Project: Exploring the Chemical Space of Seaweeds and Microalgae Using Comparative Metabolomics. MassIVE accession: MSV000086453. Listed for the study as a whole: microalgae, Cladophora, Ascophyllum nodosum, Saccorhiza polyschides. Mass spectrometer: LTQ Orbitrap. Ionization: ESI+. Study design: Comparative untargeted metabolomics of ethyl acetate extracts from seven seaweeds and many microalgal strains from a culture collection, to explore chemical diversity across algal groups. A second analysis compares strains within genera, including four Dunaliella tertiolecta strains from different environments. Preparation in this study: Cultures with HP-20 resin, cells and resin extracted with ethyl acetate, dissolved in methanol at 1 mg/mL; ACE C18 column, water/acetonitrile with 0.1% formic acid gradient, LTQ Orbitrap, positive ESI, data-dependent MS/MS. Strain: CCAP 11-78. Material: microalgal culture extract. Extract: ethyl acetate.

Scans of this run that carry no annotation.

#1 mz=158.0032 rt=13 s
#ProductMz,I(rel)
51.013,0.042
52.944,0.049
57.041,0.048
62.048,0.053
97.008,0.132
106.992,0.236
115.134,0.048
125.003,0.212
125.045,0.046
125.859,0.051
130.008,0.052
132.988,0.051
158.003,1.000

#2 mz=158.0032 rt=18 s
#ProductMz,I(rel)
52.053,0.040
66.999,0.045
78.026,0.043
78.997,0.074
86.922,0.043
97.008,0.115
106.992,0.218
111.062,0.040
111.887,0.050
114.976,0.052
125.003,0.110
125.853,0.040
136.033,0.045
143.812,0.044
144.965,0.040
149.981,0.049
154.004,0.042
158.003,1.000

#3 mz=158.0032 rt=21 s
#ProductMz,I(rel)
71.017,0.050
78.997,0.114
95.047,0.048
97.008,0.133
106.992,0.303
107.053,0.042
125.003,0.157
158.003,1.000

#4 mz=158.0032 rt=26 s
#ProductMz,I(rel)
78.997,0.046
81.924,0.043
90.883,0.038
97.008,0.139
106.992,0.214
125.003,0.158
133.084,0.038
137.954,0.040
141.015,0.038
158.003,1.000

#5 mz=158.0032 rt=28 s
#ProductMz,I(rel)
66.907,0.045
69.897,0.052
72.015,0.052
73.993,0.045
78.997,0.093
93.020,0.053
97.008,0.123
106.992,0.251
111.926,0.046
120.998,0.043
125.003,0.185
158.003,1.000

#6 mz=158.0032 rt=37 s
#ProductMz,I(rel)
50.039,0.050
70.084,0.042
71.017,0.060
71.918,0.056
78.997,0.076
97.008,0.121
106.992,0.240
119.133,0.047
119.143,0.044
123.070,0.047
125.003,0.124
133.177,0.055
146.077,0.047
158.003,1.000

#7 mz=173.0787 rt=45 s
#ProductMz,I(rel)
54.037,0.048
59.900,0.053
61.943,0.054
66.983,0.051
70.998,0.050
71.088,0.060
76.882,0.060
82.945,0.100
107.956,0.054
125.859,0.061
131.930,0.189
135.881,0.064
149.940,0.122
160.094,0.056
173.078,1.000

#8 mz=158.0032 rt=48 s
#ProductMz,I(rel)
50.925,0.071
65.941,0.055
71.017,0.064
71.948,0.061
78.997,0.083
79.039,0.058
89.987,0.065
92.113,0.061
102.045,0.056
103.058,0.063
106.992,0.211
125.003,0.151
142.824,0.063
158.003,1.000

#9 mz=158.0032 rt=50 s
#ProductMz,I(rel)
50.935,0.055
97.008,0.158
101.856,0.053
103.048,0.071
106.992,0.312
107.866,0.064
112.076,0.141
125.003,0.232
158.003,1.000

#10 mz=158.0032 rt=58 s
#ProductMz,I(rel)
93.878,0.047
97.007,0.124
98.999,0.055
106.992,0.295
125.002,0.123
125.140,0.052
128.068,0.047
133.159,0.049
158.003,1.000

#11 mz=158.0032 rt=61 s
#ProductMz,I(rel)
74.963,0.042
78.997,0.067
97.008,0.088
105.005,0.044
106.992,0.270
115.907,0.053
123.835,0.044
125.003,0.189
143.023,0.045
158.003,1.000

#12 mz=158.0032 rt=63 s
#ProductMz,I(rel)
67.986,0.050
69.980,0.049
73.085,0.041
78.997,0.090
90.909,0.047
97.008,0.125
106.992,0.229
111.141,0.048
125.003,0.131
125.858,0.058
130.008,0.063
158.003,1.000

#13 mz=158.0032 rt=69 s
#ProductMz,I(rel)
61.905,0.045
78.997,0.095
81.022,0.041
97.008,0.152
106.992,0.178
125.002,0.171
125.859,0.062
127.132,0.044
143.828,0.043
158.003,1.000

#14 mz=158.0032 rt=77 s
#ProductMz,I(rel)
60.005,0.046
71.017,0.053
80.918,0.048
82.925,0.046
90.033,0.044
97.008,0.130
101.874,0.042
106.992,0.175
116.046,0.051
124.148,0.045
125.003,0.128
143.820,0.059
158.003,1.000

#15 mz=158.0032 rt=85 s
#ProductMz,I(rel)
66.996,0.060
78.997,0.071
79.033,0.069
79.047,0.066
81.013,0.064
97.008,0.188
106.992,0.273
117.899,0.055
125.003,0.215
125.860,0.079
158.003,1.000

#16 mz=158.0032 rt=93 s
#ProductMz,I(rel)
71.017,0.047
78.997,0.099
82.923,0.044
92.980,0.044
97.008,0.090
106.992,0.273
107.037,0.046
113.903,0.050
125.003,0.120
130.966,0.051
149.823,0.052
158.003,1.000

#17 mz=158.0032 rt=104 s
#ProductMz,I(rel)
51.029,0.047
62.950,0.048
62.980,0.055
67.942,0.056
76.986,0.057
78.997,0.062
90.923,0.054
97.008,0.105
106.992,0.238
107.920,0.056
109.008,0.060
110.025,0.055
124.055,0.049
125.003,0.197
127.865,0.055
133.012,0.050
141.117,0.055
158.003,1.000

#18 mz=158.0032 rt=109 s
#ProductMz,I(rel)
78.997,0.108
86.966,0.051
97.008,0.114
101.943,0.056
106.992,0.252
109.918,0.051
117.877,0.051
120.034,0.055
122.846,0.062
125.003,0.174
131.150,0.055
138.976,0.050
140.000,0.053
158.003,1.000

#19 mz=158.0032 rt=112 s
#ProductMz,I(rel)
71.017,0.071
74.069,0.045
83.095,0.049
97.008,0.113
106.992,0.262
111.913,0.055
115.061,0.066
119.987,0.065
122.046,0.051
125.002,0.142
133.165,0.055
135.987,0.048
140.078,0.050
140.984,0.050
158.003,1.000

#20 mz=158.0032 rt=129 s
#ProductMz,I(rel)
70.052,0.057
95.929,0.060
97.008,0.145
106.992,0.203
122.864,0.064
125.003,0.137
125.849,0.052
158.003,1.000

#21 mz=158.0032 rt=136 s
#ProductMz,I(rel)
50.035,0.048
61.004,0.057
73.037,0.050
78.997,0.107
88.962,0.054
89.113,0.054
97.008,0.113
104.129,0.046
106.992,0.224
117.140,0.055
124.012,0.048
125.003,0.118
134.906,0.045
158.003,1.000

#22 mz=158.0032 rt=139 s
#ProductMz,I(rel)
67.937,0.050
69.929,0.053
78.997,0.073
90.990,0.056
97.008,0.101
106.992,0.206
108.949,0.050
125.003,0.195
158.003,1.000

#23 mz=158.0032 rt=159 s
#ProductMz,I(rel)
57.959,0.067
66.924,0.051
68.037,0.058
74.005,0.051
96.132,0.051
97.008,0.126
101.969,0.052
102.003,0.068
104.993,0.048
106.017,0.053
106.992,0.252
125.003,0.104
126.896,0.055
130.022,0.058
158.003,1.000

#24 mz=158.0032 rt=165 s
#ProductMz,I(rel)
78.966,0.056
78.997,0.057
85.934,0.054
86.946,0.061
90.975,0.050
97.008,0.157
106.992,0.284
119.913,0.063
125.002,0.152
158.003,1.000

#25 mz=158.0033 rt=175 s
#ProductMz,I(rel)
66.001,0.054
71.067,0.057
72.102,0.064
78.997,0.103
81.931,0.061
91.948,0.080
97.007,0.112
106.992,0.267
125.003,0.132
129.993,0.068
130.008,0.075
134.010,0.064
148.006,0.065
158.003,1.000

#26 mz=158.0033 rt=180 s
#ProductMz,I(rel)
54.035,0.060
57.892,0.066
67.036,0.049
69.923,0.052
72.014,0.050
91.010,0.064
96.988,0.057
97.008,0.159
101.934,0.051
104.028,0.053
106.992,0.302
125.003,0.174
125.848,0.073
126.025,0.062
133.163,0.059
158.003,1.000

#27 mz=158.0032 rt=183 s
#ProductMz,I(rel)
58.081,0.052
59.940,0.059
62.071,0.058
63.938,0.049
64.981,0.050
78.997,0.082
95.975,0.052
97.008,0.132
100.909,0.056
106.090,0.054
106.992,0.261
125.002,0.149
125.851,0.079
147.131,0.056
158.003,1.000

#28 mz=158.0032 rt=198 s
#ProductMz,I(rel)
57.942,0.062
65.037,0.063
68.922,0.061
78.997,0.108
97.007,0.110
103.889,0.053
105.999,0.058
106.992,0.189
125.003,0.168
125.861,0.083
131.948,0.075
143.818,0.076
158.003,1.000

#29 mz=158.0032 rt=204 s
#ProductMz,I(rel)
70.057,0.047
78.997,0.086
79.107,0.051
86.875,0.053
87.966,0.049
97.008,0.091
106.992,0.225
122.025,0.049
125.003,0.178
134.129,0.048
150.170,0.042
158.003,1.000

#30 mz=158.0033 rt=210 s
#ProductMz,I(rel)
86.097,0.055
92.955,0.052
97.008,0.183
101.140,0.054
106.992,0.189
118.942,0.054
125.003,0.149
144.850,0.058
152.831,0.050
158.003,1.000
